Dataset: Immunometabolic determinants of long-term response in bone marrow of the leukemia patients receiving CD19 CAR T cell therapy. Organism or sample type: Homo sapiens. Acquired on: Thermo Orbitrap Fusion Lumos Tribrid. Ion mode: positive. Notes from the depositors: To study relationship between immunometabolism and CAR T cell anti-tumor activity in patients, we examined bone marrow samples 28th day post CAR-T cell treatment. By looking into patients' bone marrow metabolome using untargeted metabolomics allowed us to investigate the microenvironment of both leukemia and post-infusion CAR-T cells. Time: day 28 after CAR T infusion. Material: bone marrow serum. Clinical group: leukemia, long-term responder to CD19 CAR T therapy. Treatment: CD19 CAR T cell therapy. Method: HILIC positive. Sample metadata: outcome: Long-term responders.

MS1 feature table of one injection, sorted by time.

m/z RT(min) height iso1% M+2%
125.0709 4.79 1.5e6 - -
305.2688 4.79 3.0e5 - -
142.1227 4.79 1.8e5 - -
267.0837 4.80 2.3e5 - -
122.0712 4.81 5.2e5 - -
230.1401 4.81 3.6e5 - -
238.1916 4.81 1.7e5 - -
137.0709 4.82 8.3e5 - -
650.4392 4.82 3.3e5 60 -
109.1012 4.82 2.4e5 - -
160.0604 4.82 2.3e5 - -
88.0505 4.82 1.8e5 - -
181.0285 4.82 1.6e5 - -
120.0807 4.83 1.4e6 - -
90.0549 4.83 3.9e5 - -
371.2986 4.83 2.7e5 - -
135.0440 4.83 2.2e5 - -
388.2541 4.83 1.9e5 - -
403.1364 4.83 1.6e5 - -
178.2893 4.84 1.0e6 - -
300.2019 4.84 2.5e5 - -
283.1752 4.84 2.4e5 - -
153.1386 4.84 2.2e5 - -
296.1318 4.84 1.8e5 - -
461.2071 4.85 1.9e5 - -
690.5625 4.85 1.9e5 - -
370.2952 4.86 1.1e6 - -
97.0396 4.86 1.1e6 - -
238.1439 4.86 1.0e6 - -
450.0513 4.86 5.8e5 - -
705.5816 4.86 5.2e5 - -
148.0968 4.86 4.9e5 - -
550.6288 4.86 2.3e5 - -
113.0346 4.86 1.6e5 - -
202.0532 4.87 7.9e5 - -
145.0760 4.87 3.5e5 - -
290.2693 4.87 2.8e5 - -
372.3108 4.87 2.8e5 35 -
106.0862 4.87 2.7e5 - -
197.1284 4.87 2.0e5 - -
